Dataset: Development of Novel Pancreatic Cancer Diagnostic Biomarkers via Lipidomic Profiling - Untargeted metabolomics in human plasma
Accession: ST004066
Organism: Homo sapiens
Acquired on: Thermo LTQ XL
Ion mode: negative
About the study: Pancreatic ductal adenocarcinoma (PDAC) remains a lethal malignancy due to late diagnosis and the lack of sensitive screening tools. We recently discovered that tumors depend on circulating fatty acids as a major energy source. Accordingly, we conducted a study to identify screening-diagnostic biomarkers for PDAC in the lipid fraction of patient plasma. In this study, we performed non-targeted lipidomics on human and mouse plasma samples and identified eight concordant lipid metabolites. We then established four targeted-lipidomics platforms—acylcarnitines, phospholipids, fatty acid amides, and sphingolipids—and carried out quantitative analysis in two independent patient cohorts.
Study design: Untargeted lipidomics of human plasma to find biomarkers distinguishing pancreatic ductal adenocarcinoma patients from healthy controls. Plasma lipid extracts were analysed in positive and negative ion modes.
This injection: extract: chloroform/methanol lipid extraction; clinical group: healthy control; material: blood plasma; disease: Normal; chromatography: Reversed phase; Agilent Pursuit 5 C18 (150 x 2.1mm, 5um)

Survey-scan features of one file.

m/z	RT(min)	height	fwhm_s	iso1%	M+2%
495.322	7.40	1.0e5	10	30	-
112.985	7.47	2.5e6	6	2	-
748.524	7.47	3.9e5	6	45	10
129.975	7.47	2.2e4	5	-	-
140.994	7.48	1.7e5	10	-	-
110.984	7.48	5.0e4	90	-	-
139.007	7.48	2.2e4	6	-	-
180.972	7.50	6.5e4	9	-	-
698.509	7.51	6.4e4	5	-	-
157.011	7.51	3.6e4	7	-	-
248.959	7.51	3.0e4	5	-	-
343.993	7.51	2.0e4	4	-	-
128.975	7.52	4.7e4	12	-	-
581.523	7.52	4.2e4	6	-	-
102.975	7.52	2.6e4	3	-	-
218.971	7.53	2.0e4	8	-	-
786.561	7.54	2.0e4	5	-	-
812.577	7.57	2.5e4	7	48	-
158.978	7.59	6.6e3	6	-	-
816.571	7.61	1.1e4	6	-	-
775.592	7.64	5.3e4	8	48	-
838.591	7.65	1.5e4	7	52	-
778.556	7.70	1.5e4	7	-	-
878.587	7.72	1.9e4	8	53	-
804.572	7.81	9.0e4	10	48	13
91.004	7.88	7.5e3	7	-	-
854.588	7.97	6.3e4	11	49	16
766.535	7.97	6.3e3	5	-	-
145.722	7.99	5.5e3	17	-	-
218.971	8.02	6.6e3	6	-	-
102.975	8.12	4.1e4	8	-	-
91.004	8.14	6.0e3	15	-	-
830.586	8.15	9.4e4	18	46	13
774.540	8.25	1.1e4	7	-	-
898.574	8.28	6.6e3	8	-	-
250.144	8.33	8.4e3	44	-	-
248.959	8.34	6.7e4	7	-	-
157.011	8.34	1.3e4	11	-	-
180.972	8.36	7.4e4	10	-	-
316.946	8.36	2.4e4	7	-	-
